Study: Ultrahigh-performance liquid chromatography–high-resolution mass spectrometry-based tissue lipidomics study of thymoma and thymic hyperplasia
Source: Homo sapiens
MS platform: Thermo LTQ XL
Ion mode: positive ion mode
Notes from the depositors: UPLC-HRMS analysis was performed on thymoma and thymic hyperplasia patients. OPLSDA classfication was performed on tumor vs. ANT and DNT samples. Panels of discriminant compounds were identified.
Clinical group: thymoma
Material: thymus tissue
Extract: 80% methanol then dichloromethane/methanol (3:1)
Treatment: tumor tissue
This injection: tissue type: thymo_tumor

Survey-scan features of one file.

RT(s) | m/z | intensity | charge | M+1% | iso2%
764 | 747.596 | 2.6e4 | 1 | 27 | -
764 | 746.626 | 2.4e4 | 1 | 46 | -
764 | 823.600 | 2.2e4 | 1 | 32 | -
764 | 746.519 | 1.8e4 | 1 | 45 | -
764 | 792.627 | 1.6e4 | 1 | 26 | -
764 | 663.648 | 1.5e4 | - | - | -
765 | 876.681 | 3.0e4 | 1 | 71 | -
765 | 746.635 | 2.2e4 | 1 | 51 | -
765 | 746.502 | 1.9e4 | 1 | 53 | -
766 | 714.601 | 2.1e4 | 1 | 53 | -
766 | 618.591 | 1.6e4 | - | - | -
768 | 768.549 | 3.8e4 | 1 | 52 | 11
768 | 686.569 | 2.6e4 | - | - | -
768 | 756.631 | 2.3e4 | 1 | 46 | 16
769 | 746.592 | 5.6e4 | - | - | -
769 | 746.542 | 5.5e4 | 1 | 45 | 11
769 | 746.606 | 4.3e4 | 1 | 46 | 9
769 | 614.557 | 1.7e4 | 1 | 41 | -
769 | 598.574 | 1.7e4 | - | - | -
772 | 605.512 | 1.6e4 | - | - | -
773 | 662.570 | 1.1e5 | 1 | 39 | -
773 | 690.601 | 1.0e5 | 1 | 34 | -
774 | 121.122 | 1.4e5 | - | - | -
774 | 1008.017 | 3.4e4 | 1 | 93 | 22
774 | 605.523 | 2.7e4 | 1 | 23 | -
774 | 809.666 | 1.6e4 | 1 | 30 | -
774 | 652.585 | 1.6e4 | 1 | 53 | -
775 | 624.554 | 1.7e4 | - | - | -
778 | 688.585 | 4.4e4 | 1 | 42 | -
778 | 808.663 | 3.4e4 | - | - | -
779 | 812.614 | 7.4e4 | - | - | -
780 | 716.617 | 4.5e4 | 1 | 46 | 10
780 | 104.070 | 2.1e4 | - | - | -
781 | 1034.032 | 1.7e4 | 1 | 71 | -
782 | 266.284 | 1.0e5 | - | - | -
782 | 813.616 | 2.9e4 | - | - | -
782 | 548.557 | 1.6e4 | - | - | -
786 | 547.554 | 5.6e4 | - | - | -
787 | 118.086 | 9.4e4 | 1 | 4 | -
787 | 145.169 | 7.7e4 | - | - | -
788 | 117.138 | 2.7e4 | - | - | -
789 | 549.570 | 5.3e4 | - | - | -
790 | 111.091 | 4.0e4 | - | - | -
795 | 813.681 | 2.6e4 | - | - | -
796 | 519.523 | 3.6e4 | - | - | -
797 | 184.073 | 1.6e4 | - | - | -
798 | 646.575 | 4.4e4 | - | - | -
798 | 115.122 | 4.4e4 | - | - | -
798 | 575.585 | 1.9e4 | - | - | -
801 | 174.160 | 8.2e4 | - | - | -
801 | 113.107 | 5.8e4 | - | - | -
801 | 776.613 | 3.0e4 | 1 | 35 | 10
801 | 831.691 | 1.9e4 | 1 | 60 | 13
801 | 104.106 | 1.8e4 | - | - | -
801 | 647.577 | 1.6e4 | - | - | -
802 | 675.609 | 1.6e4 | - | - | -
803 | 125.107 | 2.1e4 | - | - | -
803 | 130.158 | 2.1e4 | - | - | -
803 | 786.250 | 2.0e4 | 1 | 72 | 45
804 | 528.512 | 1.3e5 | 1 | 26 | -
805 | 674.606 | 4.6e4 | - | - | -
809 | 250.955 | 3.1e4 | - | - | -
810 | 100.111 | 1.8e4 | - | - | -
811 | 773.651 | 5.5e4 | - | - | -
812 | 802.630 | 1.3e5 | 1 | 38 | 8
812 | 121.122 | 1.2e5 | - | - | -
814 | 324.216 | 1.7e4 | - | - | -
815 | 632.595 | 2.1e4 | 1 | 44 | 14
816 | 118.086 | 9.4e4 | - | - | -
816 | 825.679 | 1.4e4 | - | - | -
817 | 174.160 | 8.2e4 | - | - | -
818 | 274.274 | 3.1e4 | - | - | -
821 | 659.643 | 4.5e4 | 1 | 36 | -
821 | 606.580 | 3.1e4 | - | - | -
823 | 555.530 | 1.6e4 | - | - | -
824 | 530.345 | 1.5e4 | - | - | -
825 | 799.667 | 1.4e5 | - | - | -
826 | 614.570 | 7.9e4 | 1 | 27 | -
827 | 707.663 | 3.2e4 | 1 | 45 | -
828 | 852.672 | 4.5e4 | 1 | 18 | -
829 | 838.628 | 1.4e4 | 1 | 51 | -
830 | 644.595 | 2.6e4 | 1 | 52 | -
830 | 751.628 | 1.4e4 | - | - | -
831 | 554.528 | 4.6e4 | - | - | -
832 | 820.655 | 4.1e4 | 1 | 47 | 14
832 | 716.616 | 3.5e4 | 1 | 48 | -
832 | 1181.059 | 2.3e4 | 1 | 92 | -
832 | 726.622 | 1.5e4 | 1 | 52 | -
833 | 612.580 | 1.6e4 | - | - | -
833 | 698.590 | 1.5e4 | 1 | 37 | -
834 | 667.524 | 2.1e4 | 1 | 42 | -
835 | 617.509 | 7.4e4 | 1 | 35 | 6
835 | 384.346 | 6.1e4 | 1 | 17 | -
835 | 665.490 | 2.1e4 | 1 | 43 | -
835 | 812.613 | 2.0e4 | - | - | -
835 | 480.306 | 1.5e4 | 1 | 17 | -
836 | 762.598 | 3.8e4 | 1 | 50 | 13
836 | 812.657 | 3.8e4 | 1 | 53 | 20
836 | 633.483 | 2.3e4 | 1 | 31 | -
836 | 854.659 | 2.0e4 | 1 | 47 | -
836 | 776.765 | 1.7e4 | - | - | -
837 | 902.696 | 2.7e4 | - | - | -
838 | 806.603 | 7.2e4 | 1 | 49 | -
838 | 681.648 | 1.4e4 | 1 | 43 | -
839 | 803.659 | 1.8e4 | - | - | -
839 | 801.777 | 1.4e4 | 1 | 60 | -
840 | 618.578 | 1.5e4 | - | - | -
841 | 903.699 | 1.4e4 | 1 | 34 | -
842 | 775.762 | 3.9e4 | - | - | -
842 | 556.543 | 3.9e4 | - | - | -
842 | 358.367 | 3.2e4 | 1 | 19 | -
842 | 330.336 | 3.1e4 | - | - | -
842 | 696.612 | 2.0e4 | 1 | 42 | -
842 | 892.675 | 1.9e4 | - | - | -
842 | 828.643 | 1.6e4 | - | - | -
844 | 780.588 | 5.5e4 | 1 | 42 | -
847 | 429.404 | 9.6e4 | 1 | 17 | -
847 | 760.583 | 5.5e4 | 1 | 35 | -
848 | 436.341 | 7.0e4 | - | - | -
848 | 578.585 | 5.5e4 | 1 | 38 | 5
848 | 828.687 | 1.9e4 | 1 | 26 | -
848 | 832.617 | 1.6e4 | 1 | 57 | -
848 | 544.455 | 1.4e4 | 1 | 29 | -
849 | 752.637 | 1.6e4 | 1 | 44 | -
850 | 516.424 | 1.9e4 | 1 | 25 | -
851 | 516.512 | 2.4e4 | - | - | -
851 | 254.284 | 1.7e4 | - | - | -
851 | 691.506 | 1.5e4 | 1 | 41 | -
852 | 643.525 | 8.0e4 | 1 | 32 | 7
852 | 659.499 | 3.4e4 | 1 | 39 | -
853 | 506.528 | 8.2e4 | 1 | 25 | -
853 | 518.528 | 6.9e4 | 1 | 28 | -
853 | 569.596 | 2.2e4 | 1 | 29 | -
854 | 1170.105 | 2.5e4 | 1 | 72 | 33
854 | 1153.078 | 1.4e4 | 1 | 59 | -
855 | 638.597 | 1.8e4 | - | - | -
856 | 813.781 | 1.8e4 | 1 | 56 | -
856 | 813.596 | 1.7e4 | - | - | -
856 | 813.559 | 1.6e4 | - | - | -
856 | 814.719 | 5.4e4 | 1 | 26 | 50
856 | 835.662 | 5.3e4 | 1 | 45 | 13
856 | 883.644 | 4.4e4 | 1 | 56 | 16
856 | 814.647 | 4.1e4 | 1 | 25 | -
856 | 814.762 | 1.6e4 | - | - | -
857 | 732.587 | 3.4e4 | 1 | 42 | -
857 | 203.424 | 2.0e4 | - | - | -
857 | 688.605 | 1.9e4 | - | - | -
858 | 892.676 | 9.8e4 | 1 | 54 | 17
858 | 558.559 | 7.1e4 | 1 | 30 | 8
858 | 756.587 | 1.8e4 | - | - | -
858 | 828.643 | 1.4e4 | 1 | 38 | -
859 | 813.648 | 8.6e4 | - | - | -
859 | 813.727 | 7.4e4 | 1 | 53 | 12
859 | 813.635 | 4.6e4 | 1 | 50 | 15
859 | 648.590 | 2.3e4 | 1 | 39 | -
859 | 813.615 | 2.1e4 | - | - | -
859 | 1064.079 | 1.6e4 | 1 | 94 | 36
860 | 910.687 | 2.1e4 | 1 | 54 | -
860 | 639.638 | 1.5e4 | 1 | 56 | -
861 | 1178.147 | 4.3e4 | 1 | 110 | 47
861 | 621.627 | 3.7e4 | 1 | 42 | -
862 | 495.523 | 1.2e5 | 1 | 19 | -
862 | 583.612 | 1.1e5 | 1 | 31 | -
862 | 668.592 | 3.9e4 | 1 | 31 | -
862 | 866.659 | 2.0e4 | 1 | 50 | -
862 | 273.493 | 1.8e4 | - | - | -
862 | 240.263 | 1.4e4 | - | - | -
862 | 758.567 | 1.4e4 | - | - | -
863 | 628.601 | 1.1e5 | 1 | 39 | 10
863 | 982.001 | 6.9e4 | 1 | 70 | 22
863 | 839.696 | 5.2e4 | 1 | 46 | 13
863 | 688.584 | 2.4e4 | 1 | 50 | -
863 | 1125.103 | 1.9e4 | - | - | -
863 | 946.715 | 1.9e4 | 1 | 59 | -
863 | 1054.058 | 1.8e4 | 1 | 92 | -
863 | 808.663 | 1.4e4 | 1 | 54 | -
864 | 864.679 | 2.3e4 | 1 | 53 | -
864 | 718.631 | 1.6e4 | 1 | 51 | -
864 | 602.582 | 1.6e4 | 1 | 61 | -
865 | 690.601 | 8.3e4 | 1 | 34 | -
865 | 800.658 | 5.7e4 | 1 | 44 | 13
865 | 504.531 | 4.5e4 | 1 | 42 | -
865 | 196.793 | 2.6e4 | - | - | -
865 | 821.803 | 2.5e4 | 1 | 55 | -
865 | 283.741 | 2.3e4 | - | - | -
865 | 240.274 | 1.8e4 | - | - | -
866 | 665.653 | 1.1e5 | 1 | 45 | 10
866 | 1150.116 | 7.7e4 | 1 | 89 | 45
866 | 1124.101 | 2.5e4 | - | - | -
866 | 602.586 | 2.3e4 | 1 | 43 | -
866 | 504.543 | 2.3e4 | - | - | -
866 | 504.475 | 2.0e4 | 1 | 50 | -
866 | 682.595 | 1.9e4 | 1 | 30 | -
866 | 654.564 | 1.6e4 | - | - | -
866 | 198.685 | 1.5e4 | - | - | -
866 | 685.514 | 1.4e4 | 1 | 49 | -
867 | 637.660 | 4.2e4 | - | - | -
867 | 1168.090 | 3.9e4 | 1 | 95 | 36
867 | 669.540 | 3.5e4 | 1 | 50 | -
867 | 830.659 | 2.3e4 | - | - | -
